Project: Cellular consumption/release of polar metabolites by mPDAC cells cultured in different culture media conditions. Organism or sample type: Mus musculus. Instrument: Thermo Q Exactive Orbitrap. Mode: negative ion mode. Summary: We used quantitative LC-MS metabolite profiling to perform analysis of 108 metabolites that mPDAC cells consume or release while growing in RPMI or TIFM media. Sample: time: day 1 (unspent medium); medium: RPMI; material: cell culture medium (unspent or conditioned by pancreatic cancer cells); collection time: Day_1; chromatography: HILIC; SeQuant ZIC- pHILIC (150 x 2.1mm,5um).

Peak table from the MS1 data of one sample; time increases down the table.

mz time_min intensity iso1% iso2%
79.157 7.75 2.0e4 - -
227.852 7.75 1.9e4 - -
172.971 7.75 1.8e4 - -
238.110 7.75 1.7e4 - -
163.989 7.75 1.7e4 - -
236.955 7.77 6.2e4 - -
528.055 7.77 5.9e4 30 -
249.105 7.77 4.5e4 - -
298.093 7.77 3.0e4 - -
237.959 7.77 2.3e4 - -
157.125 7.77 2.3e4 - -
186.079 7.79 7.7e4 - -
184.969 7.79 4.3e4 - -
208.061 7.79 3.9e4 - -
151.027 7.79 1.8e4 - -
208.936 7.81 1.9e5 - -
101.025 7.81 5.8e4 - -
290.896 7.81 4.1e4 - -
244.966 7.81 3.4e4 - -
358.883 7.81 3.2e4 - -
114.935 7.81 3.1e4 - -
156.044 7.81 2.8e4 - -
523.375 7.81 2.3e4 - -
334.157 7.81 2.1e4 - -
380.085 7.81 1.9e4 - -
436.861 7.81 1.8e4 - -
160.951 7.81 1.7e4 - -
411.093 7.83 1.2e5 20 -
292.893 7.83 7.1e4 - -
234.923 7.83 6.2e4 - -
277.966 7.83 6.1e4 - -
228.934 7.83 4.8e4 - -
155.948 7.83 3.1e4 - -
140.920 7.83 2.6e4 - -
420.857 7.83 2.0e4 - -
288.911 7.83 1.9e4 - -
104.004 7.83 1.9e4 - -
256.881 7.83 1.8e4 - -
140.979 7.83 1.7e4 - -
252.886 7.85 1.5e5 - -
210.933 7.85 8.7e4 - -
166.959 7.85 6.9e4 - -
94.984 7.85 6.0e4 - -
311.904 7.85 4.7e4 - -
289.108 7.85 3.1e4 - -
499.152 7.85 2.3e4 - -
376.894 7.85 2.2e4 - -
297.920 7.85 1.9e4 - -
233.926 7.87 9.0e4 - -
138.989 7.87 9.0e4 - -
298.916 7.87 7.3e4 - -
370.871 7.87 4.0e4 - -
347.025 7.87 4.0e4 - -
414.879 7.87 3.8e4 - -
312.901 7.87 3.5e4 - -
194.941 7.87 3.4e4 - -
320.898 7.87 3.3e4 - -
242.963 7.87 2.6e4 - -
204.915 7.87 2.4e4 - -
121.030 7.87 2.2e4 - -
215.058 7.87 2.0e4 - -
293.893 7.87 2.0e4 - -
175.956 7.87 1.7e4 - -
310.904 7.89 2.3e5 - -
122.968 7.89 6.7e4 - -
523.383 7.89 2.0e4 - -
167.059 7.89 1.9e4 - -
145.052 7.89 1.8e4 - -
172.951 7.91 3.4e4 - -
142.918 7.91 3.2e4 - -
220.938 7.91 2.7e4 - -
398.876 7.91 2.6e4 - -
200.097 7.91 2.6e4 - -
329.974 7.91 2.0e4 - -
179.078 7.91 2.0e4 - -
294.906 7.91 1.9e4 - -
360.891 7.91 1.8e4 - -
464.189 7.91 1.7e4 - -
174.963 7.93 7.0e4 - -
120.050 7.93 4.4e4 - -
237.952 7.93 3.8e4 - -
257.926 7.93 2.6e4 - -
314.933 7.93 2.3e4 - -
366.001 7.93 2.2e4 - -
196.129 7.93 2.0e4 - -
187.099 7.95 1.0e5 - -
355.068 7.95 6.1e4 - -
210.045 7.95 2.8e4 - -
209.936 7.95 2.4e4 - -
191.021 7.95 1.8e4 - -
288.023 7.97 1.7e5 - -
293.040 7.97 4.3e4 - -
91.031 7.97 3.5e4 - -
116.026 7.97 2.2e4 - -
251.103 7.97 2.2e4 - -
81.046 7.97 2.0e4 - -
250.038 7.97 1.8e4 - -
77.015 7.99 5.6e4 - -
116.036 7.99 2.4e4 - -
142.052 7.99 1.9e4 - -
94.974 8.01 3.3e4 - -
180.099 8.01 2.8e4 - -
94.990 8.01 2.6e4 - -
140.000 8.01 1.7e4 - -
416.009 8.02 1.1e5 - -
301.127 8.02 9.4e4 - -
339.031 8.02 8.8e4 - -
311.171 8.02 5.0e4 - -
340.028 8.02 5.0e4 - -
152.004 8.02 4.9e4 - -
294.024 8.02 2.5e4 - -
276.160 8.04 1.6e5 - -
118.070 8.04 8.6e4 - -
354.034 8.04 5.4e4 - -
360.014 8.04 4.8e4 - -
115.054 8.04 4.4e4 - -
94.972 8.04 3.9e4 - -
131.036 8.04 3.7e4 - -
80.966 8.04 3.7e4 - -
415.013 8.04 3.2e4 - -
143.036 8.04 2.8e4 - -
164.037 8.04 2.5e4 - -
74.024 8.06 1.2e5 - -
120.067 8.06 7.9e4 - -
290.140 8.06 6.4e4 - -
282.002 8.06 6.1e4 - -
138.068 8.08 2.2e5 - -
293.178 8.08 5.9e4 - -
188.454 8.08 3.7e4 - -
94.986 8.08 3.4e4 - -
164.075 8.10 2.0e5 - -
285.123 8.10 1.4e5 - -
154.072 8.10 9.0e4 - -
222.052 8.10 6.6e4 - -
189.078 8.10 5.6e4 - -
79.106 8.10 4.0e4 - -
90.972 8.10 3.8e4 - -
74.024 8.12 2.0e5 - -
157.086 8.12 1.8e5 - -
255.235 8.12 1.8e5 - -
261.053 8.12 1.3e5 - -
198.036 8.12 1.3e5 - -
80.012 8.12 1.1e5 - -
102.057 8.12 9.7e4 - -
523.376 8.12 8.4e4 - -
321.081 8.12 7.5e4 - -
262.051 8.12 7.5e4 - -
256.239 8.12 7.0e4 - -
159.462 8.12 6.7e4 - -
284.026 8.12 6.1e4 - -
287.176 8.12 6.1e4 - -
118.993 8.12 5.9e4 - -
469.737 8.12 5.8e4 - -
261.008 8.12 5.8e4 - -
294.404 8.12 5.5e4 - -
88.799 8.12 5.1e4 - -
308.016 8.12 4.9e4 - -
136.086 8.12 4.8e4 - -
109.794 8.12 4.8e4 - -
245.159 8.12 4.7e4 - -
108.137 8.12 4.3e4 - -
98.807 8.12 4.2e4 - -
107.594 8.12 4.1e4 - -
119.312 8.12 4.1e4 - -
93.007 8.12 4.0e4 - -
115.922 8.12 4.0e4 - -
638.230 8.12 3.9e4 - -
85.188 8.12 3.7e4 - -
156.055 8.14 1.9e5 - -
156.104 8.14 1.6e5 - -
477.241 8.14 1.0e5 - -
184.063 8.14 9.8e4 - -
159.580 8.14 9.3e4 - -
484.228 8.14 8.7e4 - -
865.191 8.14 7.9e4 - -
238.130 8.14 7.8e4 - -
163.114 8.14 7.6e4 - -
335.148 8.14 7.5e4 - -
423.932 8.14 7.1e4 - -
250.851 8.14 6.9e4 - -
232.614 8.14 5.8e4 - -
144.137 8.14 5.7e4 - -
556.217 8.14 5.6e4 - -
146.693 8.14 5.6e4 - -
74.215 8.14 5.0e4 - -
85.251 8.14 4.8e4 - -
320.558 8.14 4.6e4 - -
237.872 8.14 4.4e4 - -
115.964 8.14 4.3e4 - -
138.005 8.14 4.0e4 - -
113.812 8.14 4.0e4 - -
75.009 8.14 3.7e4 - -
119.947 8.14 3.7e4 - -
80.289 8.16 2.1e5 - -
132.031 8.16 1.6e5 - -
154.064 8.16 1.4e5 - -
191.053 8.16 1.3e5 - -
343.134 8.16 1.2e5 - -
424.130 8.16 1.1e5 - -
350.363 8.16 7.9e4 - -
257.005 8.16 7.6e4 - -
140.073 8.16 7.2e4 - -
344.129 8.16 6.7e4 - -
586.757 8.16 6.5e4 - -
168.752 8.16 6.0e4 - -
506.352 8.16 5.8e4 - -
188.418 8.16 5.5e4 - -
256.744 8.16 5.5e4 - -
411.498 8.16 5.4e4 - -
216.294 8.16 5.3e4 - -
184.704 8.16 5.2e4 - -
197.527 8.16 5.1e4 - -
301.904 8.16 5.1e4 - -
104.414 8.16 4.9e4 - -
340.997 8.16 4.8e4 - -
206.204 8.16 4.4e4 - -
74.209 8.16 4.4e4 - -
85.192 8.16 4.3e4 - -
234.057 8.16 4.2e4 - -
81.553 8.16 4.1e4 - -
87.592 8.16 4.1e4 - -
124.002 8.16 4.1e4 - -
96.133 8.16 4.1e4 - -
98.792 8.16 3.9e4 - -
117.435 8.16 3.8e4 - -
189.098 8.16 3.7e4 - -
75.477 8.16 3.6e4 - -
86.022 8.16 3.5e4 - -
88.790 8.16 3.3e4 - -
115.945 8.16 3.3e4 - -
115.958 8.16 3.2e4 - -
90.031 8.16 3.2e4 - -
109.239 8.16 3.1e4 - -
218.054 8.18 2.0e5 - -
118.042 8.18 1.9e5 - -
159.522 8.18 1.5e5 - -
123.049 8.18 1.4e5 - -
283.266 8.18 1.4e5 - -
417.141 8.18 1.2e5 - -
242.043 8.18 1.0e5 - -
423.939 8.18 9.1e4 - -
91.950 8.18 8.2e4 - -
183.969 8.18 8.1e4 - -
259.050 8.18 8.1e4 - -
241.096 8.18 7.7e4 - -
502.107 8.18 7.2e4 - -
398.133 8.18 6.9e4 - -
294.399 8.18 6.8e4 - -
662.408 8.18 6.8e4 - -
753.672 8.18 6.6e4 - -
261.086 8.18 6.0e4 - -
159.464 8.18 5.8e4 - -
138.021 8.18 5.5e4 - -
80.040 8.18 5.5e4 - -
149.317 8.18 5.2e4 - -
221.008 8.18 5.1e4 - -
463.111 8.18 4.9e4 - -
76.040 8.18 4.8e4 - -
150.205 8.18 4.7e4 - -
136.087 8.18 4.6e4 - -
115.004 8.18 4.4e4 - -
165.602 8.18 4.3e4 - -
125.903 8.18 4.2e4 - -
78.090 8.18 4.2e4 - -
94.773 8.18 4.1e4 - -
115.950 8.18 4.0e4 - -
75.796 8.18 4.0e4 - -
105.986 8.18 3.9e4 - -
89.206 8.18 3.9e4 - -
81.197 8.18 3.7e4 - -
74.843 8.18 3.6e4 - -
115.967 8.18 3.5e4 - -
74.198 8.18 3.1e4 - -
103.899 8.18 3.0e4 - -
359.137 8.20 1.9e5 - -
240.062 8.20 1.4e5 - -
159.520 8.20 1.2e5 - -
383.126 8.20 1.0e5 - -
96.010 8.20 9.9e4 - -
312.163 8.20 9.9e4 - -
319.144 8.20 7.2e4 - -
138.971 8.20 7.1e4 - -
89.044 8.20 6.8e4 - -
216.296 8.20 6.6e4 - -
211.733 8.20 5.8e4 - -
312.355 8.20 5.4e4 - -
162.539 8.20 4.9e4 - -
541.271 8.20 4.8e4 - -
115.603 8.20 4.8e4 - -
86.409 8.20 4.7e4 - -
97.521 8.20 4.4e4 - -
227.528 8.20 4.1e4 - -
264.924 8.20 4.0e4 - -
411.491 8.20 4.0e4 - -
97.989 8.20 3.9e4 - -
143.072 8.20 3.8e4 - -
96.985 8.22 1.3e5 - -
273.103 8.22 1.2e5 - -
156.091 8.22 1.0e5 - -
553.865 8.22 9.7e4 - -
381.119 8.22 9.4e4 - -
384.524 8.22 6.3e4 - -
92.471 8.22 5.5e4 - -
350.357 8.22 5.4e4 - -
128.692 8.22 5.0e4 - -
155.717 8.22 5.0e4 - -
271.319 8.22 4.3e4 - -
130.846 8.22 4.0e4 - -
74.023 8.22 3.6e4 - -
238.004 8.24 2.3e5 - -
156.065 8.24 1.7e5 - -
156.101 8.24 1.4e5 - -
338.159 8.24 1.2e5 - -
147.031 8.24 9.4e4 - -
218.072 8.24 7.5e4 - -
105.003 8.24 6.0e4 - -
360.118 8.24 5.5e4 - -
345.181 8.24 5.2e4 - -
137.988 8.24 4.9e4 - -
236.006 8.26 2.3e5 - -
157.086 8.26 1.7e5 - -
188.094 8.26 1.4e5 - -
105.020 8.26 9.3e4 - -
282.036 8.26 9.1e4 - -
117.930 8.26 8.4e4 - -
553.849 8.26 6.7e4 - -
105.937 8.26 5.4e4 - -
98.797 8.26 4.4e4 - -
227.131 8.26 4.2e4 - -
74.221 8.26 4.1e4 - -
269.096 8.28 9.2e4 - -
202.050 8.28 9.2e4 - -
507.194 8.28 7.5e4 - -
143.109 8.28 3.4e4 - -
503.104 8.30 1.0e5 - -
225.073 8.30 5.5e4 - -
215.094 8.30 5.2e4 - -
234.057 8.30 5.0e4 - -
114.935 8.30 3.3e4 - -
256.238 8.30 3.3e4 - -
135.046 8.32 7.7e4 - -
495.118 8.32 6.8e4 - -
384.166 8.32 4.9e4 - -
323.050 8.32 4.4e4 - -
499.209 8.32 2.2e4 - -
301.128 8.34 7.9e4 - -
416.010 8.36 2.1e5 21 -
163.987 8.36 6.1e4 - -
304.018 8.36 4.0e4 - -
432.012 8.36 2.7e4 - -
116.960 8.36 2.0e4 - -
294.024 8.38 5.5e4 - -
493.987 8.38 4.8e4 - -
172.994 8.38 2.2e4 - -
136.044 8.38 2.2e4 - -
276.014 8.40 1.1e5 - -
511.998 8.40 4.2e4 - -
86.000 8.40 2.4e4 - -
195.907 8.42 2.0e5 - -
192.913 8.42 6.5e4 - -
302.675 8.42 2.8e4 - -
424.018 8.42 2.6e4 - -
94.978 8.44 8.3e4 - -
415.013 8.44 5.3e4 - -
80.966 8.44 3.7e4 - -
215.058 8.44 2.9e4 - -
258.003 8.44 2.8e4 - -
179.087 8.44 2.0e4 - -
197.041 8.44 1.9e4 - -
196.905 8.46 7.1e4 - -
166.959 8.46 6.7e4 - -
172.966 8.46 4.0e4 - -
115.004 8.46 3.8e4 - -
91.041 8.46 3.7e4 - -
133.925 8.46 2.7e4 - -
418.006 8.46 2.3e4 - -
116.026 8.46 2.3e4 - -
211.099 8.46 2.1e4 - -
156.060 8.46 2.1e4 - -
102.856 8.46 2.0e4 - -
134.029 8.46 1.7e4 - -
343.066 8.46 1.7e4 - -
135.946 8.48 1.1e5 - -
411.093 8.48 1.0e5 20 -
94.978 8.48 8.8e4 - -
350.863 8.48 6.1e4 - -
137.942 8.48 5.3e4 - -
638.095 8.48 3.0e4 - -
146.047 8.48 3.0e4 - -
160.951 8.48 2.2e4 - -
349.727 8.48 2.2e4 - -
297.920 8.48 2.1e4 - -
106.004 8.48 2.0e4 - -
87.978 8.48 1.9e4 - -
302.003 8.50 4.8e4 - -
274.883 8.50 3.4e4 - -
85.005 8.50 2.0e4 - -
139.044 8.52 3.9e4 - -
136.044 8.52 3.4e4 - -
414.879 8.52 3.2e4 - -
